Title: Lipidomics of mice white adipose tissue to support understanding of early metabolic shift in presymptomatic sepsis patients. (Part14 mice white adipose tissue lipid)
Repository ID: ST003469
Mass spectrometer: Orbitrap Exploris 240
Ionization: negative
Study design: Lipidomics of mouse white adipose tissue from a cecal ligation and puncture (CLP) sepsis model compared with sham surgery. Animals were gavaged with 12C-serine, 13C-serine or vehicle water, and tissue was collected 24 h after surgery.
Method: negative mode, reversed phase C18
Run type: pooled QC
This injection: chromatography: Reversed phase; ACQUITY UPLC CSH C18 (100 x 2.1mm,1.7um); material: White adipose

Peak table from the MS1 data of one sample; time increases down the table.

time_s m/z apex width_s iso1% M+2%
608 997.096 4.6e5 10 - -
608 1128.035 4.2e5 8 97 81
609 943.186 4.2e5 10 93 103
609 1091.060 6.1e5 10 - -
610 983.205 3.2e6 18 - -
610 985.204 2.9e6 17 58 34
610 1138.063 9.3e5 9 - -
610 1006.118 6.3e5 10 - -
610 235.926 6.1e5 52 - -
610 249.978 6.1e5 18 - -
611 1003.170 1.2e6 11 - -
611 1002.173 9.9e5 10 - -
611 1092.058 9.3e5 8 78 65
611 1136.064 7.3e5 10 - -
611 1129.167 5.8e5 10 58 -
611 729.108 3.7e5 9 - -
611 641.106 3.5e5 9 - -
611 595.101 3.4e6 9 50 37
611 1030.184 7.9e5 5 69 42
611 1127.167 5.9e5 10 - -
611 1090.058 5.7e5 8 - -
612 1007.167 2.2e6 10 88 77
612 1102.087 2.0e6 10 75 48
612 1100.088 1.8e6 10 99 -
612 960.549 9.0e5 14 - -
612 1139.064 7.6e5 10 85 -
612 1068.086 3.9e5 7 64 -
612 724.528 3.6e5 20 48 -
612 1106.083 3.3e5 8 55 -
613 1001.172 1.1e6 11 - -
613 1004.170 9.5e5 10 67 -
613 1128.168 7.1e5 9 - -
613 1110.123 6.7e5 8 93 96
613 1137.065 6.3e5 10 - -
613 1015.198 4.2e5 12 50 -
613 1036.117 2.2e6 8 98 98
613 820.563 6.2e5 13 46 37
613 939.161 4.0e5 10 - -
614 1079.188 9.9e5 10 85 84
614 921.150 8.0e5 10 88 80
614 1105.081 5.6e5 8 - -
614 808.102 4.0e5 9 - -
615 898.578 1.7e6 13 52 20
615 966.564 5.0e5 13 50 -
615 802.126 3.5e5 14 - -
615 1029.539 3.4e5 12 33 -
615 833.600 6.9e5 12 - -
615 961.552 5.5e5 13 34 -
616 686.513 4.3e5 12 51 -
617 1028.535 5.4e5 12 - -
617 801.126 4.5e5 12 - -
618 953.122 3.6e6 10 92 84
618 957.120 1.0e6 11 44 -
618 1198.029 4.7e5 9 - -
618 1210.058 4.5e5 9 46 26
618 1216.088 4.4e5 8 102 78
618 1050.149 3.7e5 14 - -
619 1139.153 1.2e6 8 100 91
619 1206.061 5.7e5 9 106 -
619 1033.160 4.0e5 8 30 -
620 1187.134 4.4e5 12 91 -
620 1090.158 8.4e5 5 62 36
620 1063.137 8.3e5 8 71 56
620 1061.138 6.9e5 9 98 -
620 210.950 4.8e5 47 - -
620 751.458 4.1e5 7 - -
620 1199.031 3.5e5 10 - -
621 935.112 1.4e6 11 - -
621 750.325 6.6e5 7 40 93
621 679.496 5.3e5 8 42 -
621 1209.059 4.4e5 10 - -
621 784.511 3.9e5 11 54 -
622 856.607 6.1e5 12 61 -
622 936.111 1.9e6 9 85 76
622 760.354 4.3e5 7 45 63
623 1006.122 1.3e6 4 79 71
623 917.185 1.1e6 5 69 56
623 926.080 8.4e5 4 68 96
623 946.134 6.1e5 3 65 57
623 932.108 5.1e5 4 68 70
623 922.079 4.0e5 3 64 92
624 996.080 8.0e5 8 82 80
624 977.166 3.3e5 6 92 95
625 943.184 5.0e5 7 - -
626 945.183 5.7e5 8 59 -
626 1099.214 2.1e6 29 - -
626 995.077 7.0e5 8 - -
626 944.185 5.8e5 7 - -
626 1091.121 4.7e5 6 - -
626 1015.088 3.4e5 6 72 -
627 748.136 1.2e6 9 - -
627 789.144 9.5e5 11 - -
627 1132.132 4.8e5 29 90 -
627 736.528 3.6e5 7 - -
628 889.196 1.3e6 10 86 79
628 1014.200 8.6e5 10 - -
628 729.107 2.3e6 10 54 22
628 1011.200 1.7e6 10 - -
628 1090.123 1.1e6 8 - -
628 1100.214 1.1e6 27 - -
628 359.083 3.9e5 10 - -
628 1041.081 3.7e5 6 - -
628 339.200 3.5e5 17 - -
629 911.205 2.5e6 7 46 20
629 1025.367 7.6e5 4 - -
630 1027.365 8.9e5 5 - -
630 671.099 7.4e5 11 - -
630 1140.086 5.2e5 16 - -
630 1129.116 5.0e5 18 - -
630 440.888 3.5e5 10 - -
630 728.108 2.8e6 9 - -
630 507.121 1.6e6 10 38 34
630 1029.142 1.1e6 8 - -
630 790.145 9.3e5 10 71 52
630 1081.170 9.3e5 11 - -
630 971.180 4.2e5 6 - -
630 1145.200 3.7e5 14 - -
630 227.495 3.4e5 12 - -
631 1142.084 1.0e6 19 78 -
631 463.113 9.3e5 10 - -
631 1131.126 8.3e5 10 - -
631 1025.437 8.0e5 12 - -
631 1145.087 6.7e5 23 108 90
631 1167.120 6.6e5 9 80 -
631 1146.199 4.6e5 8 - -
631 1083.169 3.7e5 7 - -
631 1252.065 3.5e5 5 - -
632 1123.139 8.0e5 9 - -
632 1069.145 7.1e5 14 101 -
632 317.072 6.1e5 12 - -
632 1061.230 5.7e5 10 - -
632 1005.244 5.6e5 8 67 -
632 1048.237 5.1e5 8 - -
632 1139.236 5.0e5 13 - -
632 256.809 3.8e5 8 - -
632 1057.244 3.4e5 8 - -
632 203.087 2.6e6 10 - -
632 1026.109 2.1e6 10 90 55
632 803.196 1.2e6 13 - -
632 1164.122 6.9e5 14 109 87
632 1147.200 5.9e5 7 - -
632 1101.214 5.0e5 12 - -
632 1130.120 4.9e5 12 - -
632 257.067 4.4e5 10 - -
632 1031.164 3.8e5 7 - -
632 1024.993 3.5e5 6 - -
633 804.196 1.2e6 8 74 41
633 203.074 8.6e5 11 - -
633 1071.151 8.0e5 15 - -
633 1141.086 7.0e5 12 - -
633 1152.131 4.7e5 9 - -
633 744.545 4.6e5 11 - -
633 1237.146 4.4e5 11 - -
633 391.091 4.4e5 8 - -
633 256.559 4.4e5 8 - -
633 298.047 2.8e6 10 - -
633 1050.252 9.8e5 10 - -
633 896.496 7.5e5 11 62 -
633 256.568 6.9e5 10 - -
633 1056.246 6.1e5 14 - -
633 256.817 6.0e5 10 - -
633 201.071 5.5e5 10 - -
633 953.231 5.4e5 19 51 -
633 315.058 4.6e5 11 - -
633 655.159 3.9e5 13 - -
634 1026.145 2.1e6 10 - -
634 299.043 1.5e6 10 - -
634 1029.104 6.0e5 8 - -
634 1122.137 5.9e5 12 - -
634 1121.136 5.2e5 28 - -
634 731.176 4.5e5 14 - -
634 672.100 4.5e5 15 - -
634 935.111 4.1e5 11 73 -
634 1137.248 3.9e5 11 - -
635 834.526 1.1e6 12 53 -
635 1153.130 6.0e5 10 - -
635 256.318 6.0e5 10 - -
635 1059.233 5.8e5 12 97 -
635 1082.170 4.9e5 14 - -
635 1094.240 3.0e6 12 - -
635 1093.239 2.6e6 12 - -
635 952.144 1.2e6 8 - -
635 1043.174 9.9e5 16 68 63
635 1138.243 5.6e5 14 - -
635 810.525 3.5e5 8 - -
636 1079.171 9.8e5 8 90 -
636 818.591 6.6e5 12 - -
636 1062.231 4.5e5 9 - -
636 965.487 4.3e5 4 - -
636 1134.130 3.4e5 18 - -
637 742.539 3.4e6 12 38 -
637 730.178 6.4e5 12 - -
637 1175.158 4.6e5 14 - -
637 902.514 4.6e5 8 - -
637 937.110 4.0e5 8 51 -
637 964.483 3.9e5 14 - -
637 951.143 1.1e6 10 - -
637 729.177 7.3e5 19 - -
637 892.177 6.9e5 8 - -
637 288.936 4.3e5 40 - -
